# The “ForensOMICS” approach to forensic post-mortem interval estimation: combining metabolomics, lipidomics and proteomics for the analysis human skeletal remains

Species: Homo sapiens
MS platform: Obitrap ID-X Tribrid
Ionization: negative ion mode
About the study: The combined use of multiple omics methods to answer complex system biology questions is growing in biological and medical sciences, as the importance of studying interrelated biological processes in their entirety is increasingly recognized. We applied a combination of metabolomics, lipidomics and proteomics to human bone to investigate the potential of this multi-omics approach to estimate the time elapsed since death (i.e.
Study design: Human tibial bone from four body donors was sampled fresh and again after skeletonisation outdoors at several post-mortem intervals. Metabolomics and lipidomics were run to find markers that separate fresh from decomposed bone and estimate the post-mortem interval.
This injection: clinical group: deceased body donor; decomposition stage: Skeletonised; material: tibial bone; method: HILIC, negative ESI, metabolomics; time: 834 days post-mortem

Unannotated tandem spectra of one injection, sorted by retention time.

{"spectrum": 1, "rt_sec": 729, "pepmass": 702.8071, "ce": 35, "x": [117.018,123.055,155.071,164.927,173.210,174.956,294.886,304.914,372.902,539.485], "height": [403,365,440,577,385,808,424,999,570,421]}

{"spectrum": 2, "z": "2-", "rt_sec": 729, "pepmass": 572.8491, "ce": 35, "x": [164.926,173.399,173.409,174.955,232.913,242.942,300.900,368.888,526.335,1116.524], "height": [354,346,999,290,270,233,215,264,114,109]}

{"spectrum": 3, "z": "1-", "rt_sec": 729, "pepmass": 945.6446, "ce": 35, "x": [108.124,109.082,112.900,112.985,211.997,341.893,589.761,614.416,815.625], "height": [270,282,292,999,446,536,478,530,537]}

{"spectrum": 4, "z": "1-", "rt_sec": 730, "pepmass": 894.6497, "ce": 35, "x": [113.077,123.016,124.900,127.910,128.979,174.983,573.657,759.526,796.035,849.574], "height": [98,100,103,106,97,139,148,350,153,999]}

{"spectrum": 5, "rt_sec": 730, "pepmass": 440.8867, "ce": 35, "x": [146.960,174.955,263.209,304.912], "height": [316,999,51,747]}

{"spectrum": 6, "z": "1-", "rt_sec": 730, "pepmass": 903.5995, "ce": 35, "x": [112.985,149.096,210.885,254.782,388.885,446.511,466.457,466.682,486.366,597.117], "height": [999,450,444,458,503,466,555,505,486,472]}

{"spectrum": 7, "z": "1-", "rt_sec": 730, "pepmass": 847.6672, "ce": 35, "x": [148.191,166.890,260.318,267.070,627.518,669.565,801.663,826.083,844.984], "height": [94,101,122,116,559,999,550,170,132]}

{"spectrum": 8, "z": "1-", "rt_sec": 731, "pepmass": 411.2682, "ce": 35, "x": [72.891,74.095,367.208,370.704], "height": [902,742,999,914]}

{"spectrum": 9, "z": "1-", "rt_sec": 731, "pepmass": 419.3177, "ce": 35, "x": [89.024,91.116,102.004,123.095,148.949,164.926,180.067,276.773,350.060,357.282], "height": [450,256,288,250,460,382,222,295,274,999]}

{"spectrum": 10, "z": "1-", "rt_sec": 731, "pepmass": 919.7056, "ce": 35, "x": [741.604,742.606,874.702], "height": [211,999,409]}

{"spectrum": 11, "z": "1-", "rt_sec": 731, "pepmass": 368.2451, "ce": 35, "x": [75.971,76.106,91.056,93.049,173.997,193.901,224.076,324.091], "height": [248,282,243,273,282,252,605,999]}

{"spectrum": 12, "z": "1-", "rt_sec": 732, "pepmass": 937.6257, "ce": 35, "x": [191.023,236.059,237.288,283.809,321.011,340.795,365.943,701.691,760.523,892.622], "height": [54,58,62,62,67,51,69,70,79,999]}

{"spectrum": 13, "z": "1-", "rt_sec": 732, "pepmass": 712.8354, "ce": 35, "x": [106.025,174.956,209.825,255.937,304.740,304.915,372.902,424.441,440.890,628.380], "height": [179,891,190,155,163,999,194,154,283,150]}

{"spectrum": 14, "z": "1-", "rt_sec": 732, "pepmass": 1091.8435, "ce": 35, "x": [106.922,123.018,137.894,215.245,254.183], "height": [535,677,661,841,999]}

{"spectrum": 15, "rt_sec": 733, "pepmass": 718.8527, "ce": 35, "x": [160.017,174.956,231.110,242.943,378.918,435.676,617.452,654.353], "height": [218,999,224,437,352,220,206,247]}

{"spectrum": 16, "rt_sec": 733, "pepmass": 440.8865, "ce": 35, "x": [81.036,146.960,174.955,179.069,197.190,244.838,304.913,389.786,439.337], "height": [45,369,999,49,53,52,910,48,54]}

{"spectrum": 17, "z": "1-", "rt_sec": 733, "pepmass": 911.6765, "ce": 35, "x": [277.779,316.677,375.841,492.215,494.465,527.784,574.748,654.468,776.545,866.597], "height": [142,149,165,156,142,143,177,163,273,999]}

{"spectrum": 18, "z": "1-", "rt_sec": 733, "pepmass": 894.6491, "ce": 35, "x": [147.050,161.963,182.085,229.776,245.267,343.136,355.032,366.686,495.497,848.615], "height": [474,578,549,738,625,690,619,722,778,999]}

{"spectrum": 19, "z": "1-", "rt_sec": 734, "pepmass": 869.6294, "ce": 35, "x": [123.099,315.919,324.037,452.331,492.749,504.594,588.045,629.647,688.436,718.025], "height": [582,810,747,812,895,839,972,999,956,825]}

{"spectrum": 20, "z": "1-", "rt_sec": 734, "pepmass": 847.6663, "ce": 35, "x": [122.847,167.063,222.759,295.974,478.182,627.518,669.564,778.227,801.662,834.631], "height": [121,129,160,154,192,657,999,175,993,174]}

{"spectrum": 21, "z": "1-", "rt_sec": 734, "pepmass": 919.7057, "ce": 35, "x": [741.604,742.606,874.702], "height": [199,999,414]}

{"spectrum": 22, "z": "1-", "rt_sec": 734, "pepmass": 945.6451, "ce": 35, "x": [111.948,112.985,114.857,133.083,170.823,188.127,193.908,464.227,484.740,706.794], "height": [260,999,256,369,398,403,365,478,413,446]}

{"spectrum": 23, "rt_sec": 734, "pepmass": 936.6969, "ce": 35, "x": [99.934,115.897,121.117,163.012,347.176,351.152,365.351,388.180,417.274,536.449], "height": [558,577,570,789,914,939,874,999,942,864]}

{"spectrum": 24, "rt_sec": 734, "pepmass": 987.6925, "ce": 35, "x": [112.985,687.484,819.580,941.779], "height": [63,39,97,999]}

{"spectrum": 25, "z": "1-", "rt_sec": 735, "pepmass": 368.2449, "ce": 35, "x": [63.016,78.995,158.994,180.217,224.076,255.852,296.096,324.092,331.995], "height": [363,354,389,388,956,408,480,999,400]}

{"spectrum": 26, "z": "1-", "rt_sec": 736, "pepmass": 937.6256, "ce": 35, "x": [123.061,159.973,171.018,207.969,263.236,432.126,846.039,851.810,892.622,917.150], "height": [52,66,52,55,57,61,85,90,999,65]}

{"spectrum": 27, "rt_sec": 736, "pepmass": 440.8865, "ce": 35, "x": [146.960,173.144,174.955,192.101,223.010,277.217,304.912,307.951,385.796,401.154], "height": [317,40,999,41,41,48,747,44,39,47]}

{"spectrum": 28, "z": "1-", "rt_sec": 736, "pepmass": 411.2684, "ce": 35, "x": [78.918,81.891,103.862,215.099,257.742], "height": [999,349,324,324,345]}

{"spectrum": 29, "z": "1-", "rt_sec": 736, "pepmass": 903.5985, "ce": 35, "x": [111.007,112.985,171.963,571.072,578.505,647.459,733.054], "height": [315,999,370,522,414,455,512]}

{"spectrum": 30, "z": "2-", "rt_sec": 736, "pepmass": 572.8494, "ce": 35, "x": [147.304,147.314,147.333,164.926,173.404,174.955,232.913,242.942,300.900,368.887], "height": [346,542,194,725,999,486,554,217,623,553]}

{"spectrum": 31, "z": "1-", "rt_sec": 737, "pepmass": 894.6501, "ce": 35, "x": [114.918,150.039,150.934,204.812,212.892,446.927,476.045,482.160], "height": [487,605,658,677,669,910,834,999]}

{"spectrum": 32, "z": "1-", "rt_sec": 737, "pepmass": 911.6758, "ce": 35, "x": [170.091,178.817,258.930,278.736,376.307,426.236,442.237,461.311,780.707,866.596], "height": [100,98,98,105,104,101,108,105,130,999]}

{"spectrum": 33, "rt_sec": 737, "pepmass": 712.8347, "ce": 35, "x": [90.984,174.956,217.048,304.914,372.901,435.906,489.995,541.721], "height": [183,598,201,999,456,257,222,230]}

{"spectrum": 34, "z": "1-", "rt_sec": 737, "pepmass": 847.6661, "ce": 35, "x": [158.083,202.923,254.985,427.683,540.826,611.149,627.515,669.565,727.424,801.662], "height": [141,160,202,209,167,201,615,999,163,814]}

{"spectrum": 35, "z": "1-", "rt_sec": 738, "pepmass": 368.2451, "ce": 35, "x": [93.957,102.011,118.052,183.050,224.076,256.933,296.097,317.788,324.091,355.795], "height": [413,369,406,366,778,397,999,430,895,375]}

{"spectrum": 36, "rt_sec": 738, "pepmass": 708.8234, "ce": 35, "x": [164.927,173.935,174.956,178.992,329.726,368.889,619.207,653.437], "height": [999,299,678,261,263,324,355,297]}

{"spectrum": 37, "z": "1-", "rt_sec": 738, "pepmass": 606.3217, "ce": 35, "x": [111.978,119.071,392.720,427.002], "height": [999,921,824,794]}

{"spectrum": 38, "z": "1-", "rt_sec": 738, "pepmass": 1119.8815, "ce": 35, "x": [245.232,488.550,606.228,755.767,777.826,778.578,786.250,896.235,941.780,1055.869], "height": [73,76,105,92,93,76,77,76,999,91]}

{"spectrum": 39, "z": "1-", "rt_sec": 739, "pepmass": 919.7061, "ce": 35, "x": [741.603,742.606,874.702], "height": [183,999,426]}

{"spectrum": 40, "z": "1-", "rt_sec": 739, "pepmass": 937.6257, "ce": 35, "x": [168.933,186.968,290.894,463.120,468.664,619.773,637.929,760.526,806.320,892.622], "height": [52,59,60,68,64,58,69,85,59,999]}

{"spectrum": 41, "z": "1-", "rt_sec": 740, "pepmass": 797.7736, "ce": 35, "x": [196.176,227.200,255.232,257.801,314.087,327.956,402.897,504.705,619.401,797.772], "height": [76,241,227,79,77,83,86,80,88,999]}

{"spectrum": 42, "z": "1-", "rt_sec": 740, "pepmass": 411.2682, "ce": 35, "x": [78.918,146.122,285.780,322.355], "height": [999,603,588,759]}

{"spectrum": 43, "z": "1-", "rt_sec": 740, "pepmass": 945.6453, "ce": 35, "x": [108.950,112.985,123.049,220.205,222.251,250.164,392.381,596.469,648.663], "height": [263,999,316,451,381,407,428,474,451]}

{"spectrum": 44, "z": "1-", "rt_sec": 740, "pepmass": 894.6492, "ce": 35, "x": [118.040,142.169,220.743,448.056,520.675,522.460,605.197], "height": [458,593,672,999,811,694,719]}

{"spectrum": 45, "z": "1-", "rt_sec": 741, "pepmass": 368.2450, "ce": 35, "x": [61.075,63.056,123.083,224.076,266.172,296.096,318.007,324.092], "height": [209,224,322,992,246,515,288,999]}

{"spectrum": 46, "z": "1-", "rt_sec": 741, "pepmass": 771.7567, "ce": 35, "x": [227.200,243.767,255.231,259.209,418.033,452.524,509.682,580.671,745.125,771.756], "height": [221,59,346,56,53,53,56,55,53,999]}

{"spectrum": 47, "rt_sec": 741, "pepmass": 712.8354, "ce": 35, "x": [104.959,132.983,146.961,174.956,304.914,370.173,372.900,406.732,517.549,635.335], "height": [212,202,212,968,999,230,398,200,195,200]}

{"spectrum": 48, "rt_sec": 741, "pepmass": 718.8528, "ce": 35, "x": [134.865,174.948,174.956,242.943,287.701,310.932,368.024,435.924,575.901,702.980], "height": [253,232,999,395,240,246,269,233,260,253]}

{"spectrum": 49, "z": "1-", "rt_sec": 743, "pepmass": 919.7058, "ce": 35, "x": [610.510,741.604,742.606,874.702], "height": [39,202,999,392]}

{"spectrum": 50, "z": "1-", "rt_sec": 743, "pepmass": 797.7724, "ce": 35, "x": [94.925,164.109,185.848,227.200,255.231,407.201,532.788,586.542,619.401,797.771], "height": [61,86,89,432,273,108,113,116,190,999]}

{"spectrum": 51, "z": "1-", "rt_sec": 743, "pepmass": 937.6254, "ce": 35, "x": [95.092,111.124,146.151,253.070,286.711,363.372,507.720,608.463,634.786,892.623], "height": [47,64,75,90,93,119,101,107,103,999]}

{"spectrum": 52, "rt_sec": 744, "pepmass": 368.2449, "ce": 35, "x": [89.969,117.067,126.852,135.107,224.076,257.869,289.818,296.096,311.825,324.091], "height": [265,268,284,266,330,286,278,514,307,999]}

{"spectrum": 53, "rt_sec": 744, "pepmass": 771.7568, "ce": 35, "x": [155.011,181.053,199.169,227.200,245.307,255.231,264.934,456.735,630.530,771.757], "height": [30,34,95,342,41,273,35,40,45,999]}

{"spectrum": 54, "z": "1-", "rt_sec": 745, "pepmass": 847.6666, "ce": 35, "x": [109.845,111.893,136.150,413.847,627.521,669.565,698.853,741.605,801.660], "height": [136,148,129,204,615,999,218,258,837]}

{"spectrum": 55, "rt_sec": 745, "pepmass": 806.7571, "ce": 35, "x": [267.049,276.033,321.101,595.756,610.510,627.518,628.520,742.605,760.616,760.745], "height": [31,37,32,35,39,359,999,46,719,67]}

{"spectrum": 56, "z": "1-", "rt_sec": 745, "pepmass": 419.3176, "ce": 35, "x": [118.944,122.969,148.955,357.282,359.260,410.277], "height": [245,232,309,999,229,254]}

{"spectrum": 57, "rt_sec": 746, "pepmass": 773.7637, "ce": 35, "x": [153.990,214.863,275.905,325.050,463.286,479.461,535.126,595.382,727.480,773.763], "height": [243,257,253,297,342,320,263,752,937,999]}

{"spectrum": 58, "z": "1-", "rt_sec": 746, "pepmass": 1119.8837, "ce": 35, "x": [153.981,201.946,213.270,308.850,384.416,397.797,785.779,942.784], "height": [210,254,243,303,271,236,292,999]}

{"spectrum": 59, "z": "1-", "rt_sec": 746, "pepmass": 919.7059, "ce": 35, "x": [610.511,741.604,742.607,874.702], "height": [30,218,999,385]}

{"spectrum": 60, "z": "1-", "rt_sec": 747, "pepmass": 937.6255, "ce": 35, "x": [118.008,143.907,168.115,282.102,436.122,462.307,522.613,548.773,558.906,892.622], "height": [58,65,61,76,77,85,89,76,78,999]}
